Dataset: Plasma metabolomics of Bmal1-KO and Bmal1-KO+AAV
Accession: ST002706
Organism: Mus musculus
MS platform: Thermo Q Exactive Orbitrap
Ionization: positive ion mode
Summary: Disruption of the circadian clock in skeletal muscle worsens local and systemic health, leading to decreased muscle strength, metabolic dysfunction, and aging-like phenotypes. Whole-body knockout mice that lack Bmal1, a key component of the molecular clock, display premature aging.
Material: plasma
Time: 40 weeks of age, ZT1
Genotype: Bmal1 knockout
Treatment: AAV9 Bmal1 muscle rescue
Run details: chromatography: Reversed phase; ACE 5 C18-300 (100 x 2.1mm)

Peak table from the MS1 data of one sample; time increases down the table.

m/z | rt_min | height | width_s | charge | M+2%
93.074 | 0.96 | 2.6e5 | 2 | - | -
600.038 | 0.96 | 2.3e5 | 1 | - | -
348.149 | 0.96 | 2.1e5 | 2 | - | -
115.050 | 0.96 | 2.0e5 | 2 | - | -
778.153 | 0.96 | 1.2e5 | 1 | - | -
749.202 | 0.96 | 4.4e5 | 1 | - | -
143.106 | 0.96 | 2.9e5 | 330 | - | -
210.164 | 0.96 | 2.5e5 | 1 | - | -
136.093 | 0.96 | 2.4e5 | 2 | - | -
240.049 | 0.96 | 2.1e5 | 3 | - | -
136.042 | 0.96 | 1.9e5 | 2 | - | -
339.037 | 0.96 | 3.0e5 | 4 | - | -
245.135 | 0.97 | 8.0e5 | 2 | - | -
73.065 | 0.97 | 2.3e5 | 10 | - | -
262.138 | 0.97 | 2.1e5 | 2 | - | -
825.217 | 0.97 | 2.3e5 | 1 | - | -
123.117 | 0.97 | 2.2e5 | 8 | - | -
292.148 | 0.97 | 1.8e5 | 2 | - | -
424.166 | 0.97 | 4.2e5 | 2 | - | -
83.061 | 0.97 | 3.8e5 | 19 | - | -
277.122 | 0.97 | 1.7e5 | 1 | - | -
638.097 | 0.97 | 2.7e5 | 4 | - | -
231.145 | 0.97 | 2.5e5 | 2 | - | -
90.526 | 0.97 | 2.4e5 | 3 | - | -
190.118 | 0.98 | 1.0e6 | 2 | 1 | -
131.081 | 0.98 | 9.3e5 | 11 | - | -
115.063 | 0.98 | 7.0e5 | 2 | - | -
269.125 | 0.98 | 5.9e5 | 1 | - | -
117.085 | 0.98 | 9.0e5 | 2 | - | -
330.140 | 0.98 | 5.9e5 | 2 | - | -
146.044 | 0.98 | 3.1e5 | 6 | - | -
117.054 | 0.98 | 2.9e5 | 1 | - | -
609.145 | 0.98 | 2.8e5 | 3 | - | -
279.119 | 0.98 | 2.7e5 | 3 | - | -
152.070 | 0.98 | 2.4e5 | 2 | - | -
930.186 | 0.98 | 2.1e5 | 1 | - | -
367.988 | 0.98 | 1.4e5 | 1 | - | -
213.123 | 0.98 | 8.4e5 | 2 | - | -
901.234 | 0.98 | 2.5e5 | 2 | - | -
86.060 | 0.98 | 2.3e5 | 2 | - | -
406.154 | 0.99 | 2.4e5 | 1 | - | -
921.237 | 0.99 | 2.3e5 | 1 | - | -
201.087 | 0.99 | 2.2e5 | 3 | - | -
123.594 | 0.99 | 1.9e5 | 2 | - | -
630.153 | 1.00 | 1.6e5 | 4 | - | -
647.098 | 1.00 | 2.2e5 | 2 | - | -
349.014 | 1.00 | 1.5e5 | 1 | - | -
145.097 | 1.01 | 9.8e5 | 3 | - | -
163.109 | 1.01 | 7.6e5 | 3 | - | -
355.011 | 1.01 | 5.8e5 | 3 | - | -
357.007 | 1.01 | 3.4e5 | 3 | - | -
623.134 | 1.01 | 1.6e5 | 6 | - | -
158.037 | 1.01 | 1.6e5 | 4 | - | -
156.027 | 1.01 | 1.6e5 | 1 | - | -
103.039 | 1.01 | 8.4e5 | 6 | - | -
217.032 | 1.01 | 3.8e5 | 2 | - | -
279.190 | 1.01 | 3.5e5 | 2 | - | -
195.074 | 1.01 | 2.2e5 | 2 | - | -
359.006 | 1.01 | 2.0e5 | 2 | - | -
167.106 | 1.01 | 1.5e5 | 1 | - | -
629.150 | 1.01 | 8.5e5 | 5 | - | -
359.043 | 1.01 | 7.9e5 | 1 | - | -
645.124 | 1.01 | 5.6e5 | 1 | - | -
299.158 | 1.01 | 2.6e5 | 2 | - | -
184.094 | 1.01 | 2.4e5 | 1 | - | -
102.091 | 1.02 | 1.6e5 | 2 | - | -
116.107 | 1.02 | 6.6e5 | 2 | - | -
114.055 | 1.02 | 4.5e5 | 4 | - | -
176.055 | 1.02 | 3.1e5 | 10 | - | -
121.050 | 1.02 | 1.6e5 | 1 | - | -
185.055 | 1.02 | 1.5e5 | 3 | - | -
215.015 | 1.02 | 1.3e5 | 2 | - | -
102.051 | 1.02 | 1.3e5 | 2 | - | -
149.023 | 1.02 | 1.9e5 | 74 | - | -
639.103 | 1.03 | 1.5e5 | 2 | - | -
257.113 | 1.03 | 1.4e5 | 2 | - | -
127.050 | 1.03 | 7.8e5 | 2 | - | -
111.055 | 1.03 | 1.3e5 | 1 | - | -
161.091 | 1.03 | 3.2e5 | 6 | - | -
112.076 | 1.03 | 2.5e5 | 2 | - | -
166.026 | 1.03 | 2.4e5 | 6 | - | -
190.014 | 1.03 | 2.1e5 | 3 | - | -
188.074 | 1.03 | 1.6e5 | 5 | - | -
231.011 | 1.03 | 1.2e5 | 4 | - | -
126.022 | 1.03 | 6.6e5 | 6 | - | -
178.090 | 1.03 | 3.2e5 | 11 | - | -
347.015 | 1.03 | 2.9e5 | 9 | - | -
231.097 | 1.03 | 2.0e5 | 3 | - | -
141.091 | 1.03 | 1.8e5 | 5 | - | -
168.065 | 1.03 | 1.2e5 | 1 | - | -
168.032 | 1.04 | 2.9e5 | 3 | - | -
115.050 | 1.04 | 2.0e5 | 3 | - | -
104.034 | 1.04 | 4.2e5 | 3 | - | -
126.016 | 1.04 | 4.1e5 | 2 | - | -
76.040 | 1.04 | 3.6e5 | 3 | - | -
79.018 | 1.04 | 3.5e5 | 4 | - | -
72.081 | 1.04 | 3.4e5 | 3 | - | -
199.169 | 1.04 | 1.8e5 | 10 | - | -
191.018 | 1.04 | 1.7e5 | 3 | - | -
211.068 | 1.04 | 1.6e5 | 7 | - | -
349.014 | 1.04 | 1.3e5 | 2 | - | -
86.024 | 1.04 | 1.2e5 | 3 | - | -
201.122 | 1.04 | 1.2e5 | 5 | - | -
254.076 | 1.05 | 7.9e5 | 3 | 1 | -
221.153 | 1.05 | 3.8e5 | 99 | - | -
274.102 | 1.05 | 3.5e5 | 4 | - | -
350.015 | 1.05 | 3.3e5 | 6 | - | -
129.055 | 1.05 | 2.0e5 | 17 | - | -
197.089 | 1.05 | 1.5e5 | 3 | - | -
256.056 | 1.05 | 1.3e5 | 5 | - | -
153.054 | 1.05 | 1.1e5 | 10 | - | -
132.987 | 1.05 | 1.5e5 | 4 | - | -
372.101 | 1.05 | 1.4e5 | 9 | - | -
196.060 | 1.06 | 1.1e6 | 3 | 1 | -
287.171 | 1.06 | 1.4e5 | 2 | - | -
147.112 | 1.06 | 3.2e5 | 3 | - | -
244.128 | 1.06 | 1.8e5 | 2 | - | -
100.076 | 1.06 | 1.3e5 | 2 | - | -
146.081 | 1.07 | 2.0e5 | 3 | - | -
159.065 | 1.07 | 1.5e5 | 5 | - | -
171.062 | 1.07 | 1.4e5 | 3 | - | -
192.032 | 1.07 | 4.6e5 | 3 | - | -
173.128 | 1.07 | 6.8e5 | 2 | 1 | -
215.149 | 1.07 | 4.5e5 | 2 | - | -
185.030 | 1.07 | 1.5e5 | 3 | - | -
205.118 | 1.08 | 4.0e5 | 4 | 1 | -
176.091 | 1.08 | 2.5e5 | 2 | - | -
367.989 | 1.08 | 1.5e5 | 8 | - | -
79.018 | 1.08 | 4.0e5 | 2 | - | -
249.155 | 1.08 | 2.7e5 | 8 | - | -
115.036 | 1.08 | 1.3e5 | 3 | - | -
233.956 | 1.09 | 1.2e5 | 3 | - | -
157.133 | 1.09 | 7.6e5 | 3 | 1 | -
148.096 | 1.10 | 1.0e6 | 3 | 1 | -
293.229 | 1.10 | 2.8e5 | 1 | - | -
275.171 | 1.10 | 8.2e5 | 2 | 1 | -
158.044 | 1.10 | 2.6e5 | 3 | - | -
292.957 | 1.10 | 2.2e5 | 1 | - | -
197.053 | 1.10 | 1.9e5 | 2 | - | -
180.086 | 1.10 | 1.8e5 | 7 | - | -
109.032 | 1.10 | 1.7e5 | 2 | - | -
261.180 | 1.10 | 4.9e5 | 2 | 1 | -
305.206 | 1.10 | 3.4e5 | 2 | 1 | -
175.071 | 1.10 | 2.5e5 | 3 | - | -
256.092 | 1.10 | 2.1e5 | 3 | - | -
257.160 | 1.10 | 1.2e5 | 2 | - | -
265.021 | 1.10 | 1.2e5 | 6 | - | -
225.123 | 1.11 | 6.2e5 | 2 | 1 | -
247.201 | 1.11 | 3.8e5 | 2 | 1 | -
229.129 | 1.11 | 1.8e5 | 2 | - | -
233.042 | 1.11 | 1.6e5 | 2 | - | -
163.059 | 1.11 | 2.2e5 | 6 | - | -
346.008 | 1.11 | 8.8e5 | 14 | - | -
166.083 | 1.12 | 2.5e5 | 3 | - | -
194.966 | 1.12 | 1.4e5 | 3 | - | -
189.123 | 1.12 | 8.4e5 | 2 | 1 | -
146.044 | 1.12 | 4.3e5 | 3 | - | -
86.060 | 1.12 | 3.2e5 | 3 | - | -
128.070 | 1.12 | 2.0e5 | 3 | - | -
125.515 | 1.12 | 1.5e5 | 2 | - | -
125.060 | 1.12 | 1.4e5 | 8 | - | -
273.107 | 1.12 | 2.7e5 | 3 | - | -
128.034 | 1.12 | 2.5e5 | 3 | - | -
197.089 | 1.12 | 1.8e5 | 3 | - | -
172.984 | 1.12 | 1.3e5 | 2 | - | -
255.132 | 1.12 | 1.3e5 | 2 | - | -
178.992 | 1.13 | 4.3e5 | 2 | - | -
88.023 | 1.13 | 2.7e5 | 5 | - | -
171.137 | 1.13 | 1.2e5 | 9 | - | -
276.118 | 1.13 | 2.1e5 | 3 | - | -
89.024 | 1.13 | 9.9e5 | 3 | - | -
180.068 | 1.13 | 4.6e5 | 3 | - | -
119.034 | 1.13 | 4.3e5 | 4 | - | -
199.995 | 1.13 | 2.0e5 | 2 | - | -
88.040 | 1.14 | 9.5e5 | 3 | - | -
229.118 | 1.14 | 8.1e5 | 2 | 1 | -
85.029 | 1.14 | 5.7e5 | 21 | - | -
213.123 | 1.14 | 4.9e5 | 3 | 1 | -
99.531 | 1.14 | 2.4e5 | 6 | - | -
206.003 | 1.14 | 1.9e5 | 3 | - | -
244.128 | 1.14 | 1.2e5 | 2 | - | -
138.599 | 1.14 | 1.2e5 | 2 | - | -
144.029 | 1.14 | 1.1e6 | 3 | 1 | -
146.081 | 1.14 | 5.6e5 | 2 | - | -
308.090 | 1.14 | 3.3e5 | 3 | - | -
230.112 | 1.14 | 2.7e5 | 2 | - | -
246.144 | 1.14 | 1.5e5 | 3 | - | -
148.060 | 1.14 | 7.8e5 | 2 | - | -
170.042 | 1.14 | 4.0e5 | 2 | - | -
106.050 | 1.14 | 3.0e5 | 2 | - | -
149.080 | 1.14 | 2.0e5 | 2 | - | -
171.062 | 1.15 | 4.7e5 | 2 | - | -
113.060 | 1.15 | 4.5e5 | 4 | - | -
226.118 | 1.15 | 3.6e5 | 2 | - | -
114.066 | 1.15 | 6.8e5 | 2 | - | -
129.138 | 1.15 | 1.1e5 | 3 | - | -
233.112 | 1.16 | 1.8e5 | 3 | - | -
183.068 | 1.16 | 1.8e5 | 2 | - | -
196.060 | 1.16 | 1.5e5 | 2 | - | -
139.038 | 1.16 | 1.4e5 | 7 | - | -
334.160 | 1.16 | 3.9e5 | 3 | - | -
117.091 | 1.16 | 1.7e5 | 11 | - | -
100.076 | 1.16 | 1.4e5 | 7 | - | -
85.065 | 1.16 | 1.3e5 | 8 | - | -
135.117 | 1.16 | 1.2e5 | 4 | - | -
299.134 | 1.16 | 6.8e5 | 3 | 1 | -
212.104 | 1.16 | 5.4e5 | 2 | - | -
463.087 | 1.16 | 2.0e5 | 1 | - | -
113.024 | 1.16 | 1.6e5 | 11 | - | -
116.108 | 1.17 | 5.8e5 | 3 | - | -
181.052 | 1.17 | 3.8e5 | 2 | - | -
232.101 | 1.17 | 2.7e5 | 2 | - | -
145.122 | 1.17 | 2.4e5 | 99 | - | -
403.174 | 1.17 | 2.3e5 | 2 | - | -
362.166 | 1.17 | 1.4e5 | 2 | - | -
544.167 | 1.18 | 4.0e5 | 3 | 1 | -
129.091 | 1.18 | 2.6e5 | 79 | - | -
131.117 | 1.18 | 1.9e5 | 3 | - | -
298.131 | 1.18 | 1.4e5 | 2 | - | -
201.122 | 1.18 | 1.3e5 | 2 | - | -
246.090 | 1.18 | 6.7e5 | 4 | - | -
229.087 | 1.18 | 5.8e5 | 2 | - | -
127.032 | 1.18 | 5.0e5 | 2 | - | -
162.049 | 1.18 | 4.5e5 | 3 | - | -
73.078 | 1.18 | 3.0e5 | 3 | - | -
130.008 | 1.18 | 2.8e5 | 11 | - | -
361.164 | 1.18 | 8.6e5 | 3 | - | -
481.165 | 1.18 | 6.3e5 | 2 | 1 | -
497.138 | 1.18 | 3.2e5 | 2 | 1 | -
176.127 | 1.18 | 1.4e5 | 2 | - | -
103.076 | 1.18 | 1.4e5 | 6 | - | -
235.165 | 1.19 | 2.5e5 | 3 | - | -
298.149 | 1.19 | 1.7e5 | 3 | - | -
347.173 | 1.19 | 1.4e5 | 2 | - | -
148.097 | 1.19 | 5.7e5 | 3 | - | -
457.166 | 1.19 | 5.0e5 | 3 | 1 | -
125.986 | 1.19 | 4.8e5 | 12 | - | -
156.042 | 1.19 | 3.0e5 | 4 | - | -
274.084 | 1.19 | 2.9e5 | 3 | - | -
121.093 | 1.19 | 1.8e5 | 1 | - | -
232.201 | 1.19 | 1.5e5 | 2 | - | -
202.038 | 1.19 | 1.3e5 | 2 | - | -
475.178 | 1.19 | 2.5e5 | 2 | 1 | -
279.158 | 1.19 | 1.4e5 | 1 | - | -
166.026 | 1.19 | 1.3e5 | 4 | - | -
198.123 | 1.20 | 3.2e5 | 3 | - | -
270.048 | 1.20 | 2.2e5 | 4 | - | -
70.013 | 1.20 | 2.1e5 | 4 | - | -
97.065 | 1.20 | 1.3e5 | 21 | - | -
129.065 | 1.20 | 1.1e5 | 4 | - | -
118.119 | 1.21 | 8.8e5 | 1 | - | -
187.143 | 1.21 | 3.5e5 | 3 | - | -
162.076 | 1.21 | 1.2e5 | 3 | - | -
99.044 | 1.21 | 2.8e5 | 142 | - | -
84.960 | 1.21 | 1.7e5 | 4 | - | -
263.123 | 1.21 | 1.5e5 | 4 | - | -
197.091 | 1.21 | 1.4e5 | 2 | - | -
106.992 | 1.21 | 1.3e5 | 8 | - | -
143.031 | 1.22 | 4.5e5 | 3 | - | -
158.002 | 1.22 | 2.4e5 | 4 | - | -
75.044 | 1.22 | 1.9e5 | 4 | - | -
211.105 | 1.22 | 1.3e5 | 2 | - | -
110.009 | 1.22 | 3.3e5 | 14 | - | -
90.526 | 1.22 | 5.6e5 | 9 | - | -
120.023 | 1.22 | 2.4e5 | 10 | - | -
143.958 | 1.22 | 1.7e5 | 4 | - | -
79.018 | 1.23 | 5.7e5 | 10 | - | -
246.144 | 1.23 | 2.2e5 | 3 | - | -
255.096 | 1.23 | 1.7e5 | 2 | - | -
160.096 | 1.23 | 1.2e5 | 3 | - | -
387.150 | 1.23 | 8.1e5 | 3 | 1 | 4
217.118 | 1.23 | 2.6e5 | 3 | - | -
175.031 | 1.23 | 1.4e5 | 3 | - | -
99.531 | 1.24 | 3.0e5 | 3 | - | -
139.531 | 1.24 | 2.3e5 | 13 | - | -
184.985 | 1.24 | 2.0e5 | 4 | - | -
73.029 | 1.24 | 2.0e5 | 3 | - | -
129.102 | 1.24 | 1.9e5 | 2 | - | -
130.966 | 1.24 | 1.7e5 | 6 | - | -
143.996 | 1.24 | 1.5e5 | 12 | - | -
161.969 | 1.24 | 1.4e5 | 4 | - | -
128.019 | 1.24 | 5.9e5 | 13 | 1 | -
79.022 | 1.24 | 1.6e5 | 2 | - | -
148.977 | 1.24 | 1.5e5 | 3 | - | -
158.961 | 1.24 | 4.2e5 | 4 | - | -
88.023 | 1.24 | 4.1e5 | 3 | - | -
141.066 | 1.25 | 2.5e5 | 3 | - | -
260.123 | 1.25 | 2.1e5 | 4 | - | -
157.083 | 1.25 | 1.5e5 | 3 | - | -
132.102 | 1.25 | 3.7e5 | 3 | - | -
104.071 | 1.25 | 2.0e5 | 3 | - | -
126.052 | 1.25 | 1.9e5 | 2 | - | -
293.180 | 1.26 | 1.7e5 | 1 | - | -
135.003 | 1.26 | 8.0e5 | 13 | - | -
173.042 | 1.26 | 6.9e5 | 2 | - | -
269.037 | 1.26 | 1.4e5 | 3 | - | -
170.044 | 1.26 | 1.2e5 | 3 | - | -
190.963 | 1.27 | 7.8e5 | 7 | - | -
288.118 | 1.27 | 4.8e5 | 3 | 1 | -
249.044 | 1.27 | 3.3e5 | 6 | - | -
254.065 | 1.27 | 2.9e5 | 3 | - | -
151.060 | 1.27 | 2.4e5 | 2 | - | -
191.022 | 1.27 | 1.2e5 | 6 | - | -
231.097 | 1.27 | 1.1e6 | 2 | 1 | -
173.092 | 1.27 | 8.8e5 | 3 | 1 | -
247.055 | 1.27 | 3.6e5 | 3 | - | -
133.049 | 1.27 | 3.4e5 | 2 | - | -
229.045 | 1.27 | 2.3e5 | 3 | - | -
162.013 | 1.27 | 1.9e5 | 3 | - | -
153.058 | 1.27 | 1.7e5 | 3 | - | -
302.134 | 1.27 | 1.2e5 | 3 | - | -
170.078 | 1.27 | 4.3e5 | 2 | - | -
198.097 | 1.27 | 3.9e5 | 10 | - | -
159.013 | 1.27 | 3.8e5 | 15 | - | -
100.040 | 1.27 | 2.6e5 | 3 | - | -
74.024 | 1.28 | 7.4e5 | 2 | - | -
230.149 | 1.28 | 6.9e5 | 2 | 1 | -
337.013 | 1.28 | 2.1e5 | 10 | - | -
225.034 | 1.28 | 1.3e5 | 6 | - | -
110.012 | 1.28 | 4.8e5 | 6 | - | -
234.989 | 1.28 | 3.0e5 | 5 | - | -
141.030 | 1.28 | 2.7e5 | 5 | - | -
119.519 | 1.28 | 2.7e5 | 6 | - | -
295.059 | 1.28 | 2.4e5 | 5 | - | -
162.076 | 1.28 | 1.7e5 | 3 | - | -
147.039 | 1.28 | 1.5e5 | 6 | - | -
223.038 | 1.28 | 1.5e5 | 5 | - | -
324.013 | 1.28 | 1.4e5 | 3 | - | -
236.989 | 1.28 | 1.4e5 | 6 | - | -
207.076 | 1.28 | 1.2e5 | 3 | - | -
132.025 | 1.28 | 7.1e5 | 5 | - | -
219.017 | 1.28 | 6.3e5 | 6 | - | -
219.133 | 1.28 | 4.9e5 | 3 | 1 | -
237.027 | 1.28 | 4.4e5 | 6 | - | -
221.050 | 1.28 | 4.0e5 | 6 | - | -
185.984 | 1.28 | 3.4e5 | 13 | - | -
131.083 | 1.28 | 2.7e5 | 1 | - | -
133.008 | 1.28 | 1.4e5 | 10 | - | -
142.086 | 1.28 | 1.2e5 | 7 | - | -
174.991 | 1.29 | 7.2e5 | 17 | - | -
205.987 | 1.29 | 3.2e5 | 6 | - | -
128.986 | 1.29 | 2.7e5 | 12 | - | -
203.040 | 1.29 | 2.4e5 | 6 | 1 | -
187.985 | 1.29 | 2.1e5 | 7 | - | -
180.086 | 1.29 | 1.8e5 | 9 | - | -
98.984 | 1.29 | 1.6e5 | 10 | - | -
231.987 | 1.29 | 1.2e5 | 6 | - | -
265.022 | 1.29 | 2.6e5 | 8 | - | -
128.525 | 1.29 | 1.7e5 | 6 | - | -
165.007 | 1.30 | 2.3e5 | 11 | - | -
92.013 | 1.30 | 1.3e5 | 6 | - | -
206.031 | 1.30 | 1.9e5 | 6 | - | -
175.045 | 1.31 | 2.5e5 | 6 | - | -
226.987 | 1.31 | 1.5e5 | 7 | - | -
201.006 | 1.31 | 4.6e5 | 6 | - | -
130.525 | 1.31 | 3.6e5 | 7 | - | -
113.964 | 1.31 | 2.9e5 | 42 | - | -
146.996 | 1.31 | 3.2e5 | 11 | - | -
111.029 | 1.32 | 3.7e5 | 6 | - | -
268.050 | 1.32 | 2.0e5 | 4 | - | -
90.055 | 1.32 | 1.1e6 | 4 | - | -
131.083 | 1.32 | 3.5e5 | 3 | - | -
315.018 | 1.32 | 2.6e5 | 5 | - | -
171.016 | 1.32 | 2.5e5 | 4 | - | -
252.076 | 1.32 | 1.2e5 | 3 | - | -
99.512 | 1.32 | 1.2e5 | 4 | - | -
168.041 | 1.32 | 1.2e5 | 2 | - | -
262.139 | 1.32 | 2.3e5 | 2 | - | -
174.049 | 1.33 | 1.7e5 | 2 | - | -
173.128 | 1.33 | 6.7e5 | 3 | 1 | -
134.064 | 1.33 | 3.6e5 | 3 | 1 | -
177.024 | 1.33 | 4.7e5 | 13 | - | -
226.037 | 1.33 | 2.8e5 | 3 | - | -
171.076 | 1.34 | 5.0e5 | 3 | 1 | -
305.146 | 1.34 | 2.1e5 | 3 | - | -
110.975 | 1.34 | 1.9e5 | 12 | - | -
193.001 | 1.34 | 2.6e5 | 15 | - | -
302.120 | 1.34 | 2.4e5 | 3 | - | -
156.076 | 1.34 | 2.0e5 | 4 | - | -
318.093 | 1.34 | 1.4e5 | 3 | - | -
262.127 | 1.34 | 1.1e6 | 3 | 1 | -
143.081 | 1.34 | 3.0e5 | 3 | - | -
259.029 | 1.34 | 1.3e5 | 5 | - | -
125.027 | 1.34 | 1.2e5 | 2 | - | -
103.521 | 1.35 | 6.2e5 | 14 | - | -
273.107 | 1.35 | 1.3e5 | 3 | - | -
169.010 | 1.35 | 2.9e5 | 9 | - | -
190.992 | 1.35 | 2.0e5 | 8 | - | -
187.107 | 1.36 | 3.6e5 | 4 | 1 | -
275.007 | 1.36 | 2.5e5 | 9 | - | -
212.102 | 1.36 | 6.9e5 | 3 | 1 | -
140.082 | 1.36 | 2.0e5 | 2 | - | -
242.149 | 1.37 | 4.0e5 | 3 | 1 | -
101.023 | 1.37 | 3.0e5 | 7 | - | -
170.012 | 1.37 | 2.0e5 | 19 | - | -
95.016 | 1.38 | 5.1e5 | 3 | - | -
258.144 | 1.38 | 2.0e5 | 4 | - | -
116.998 | 1.38 | 1.7e5 | 3 | - | -
188.128 | 1.38 | 4.3e5 | 5 | - | -
211.105 | 1.39 | 2.5e5 | 3 | - | -
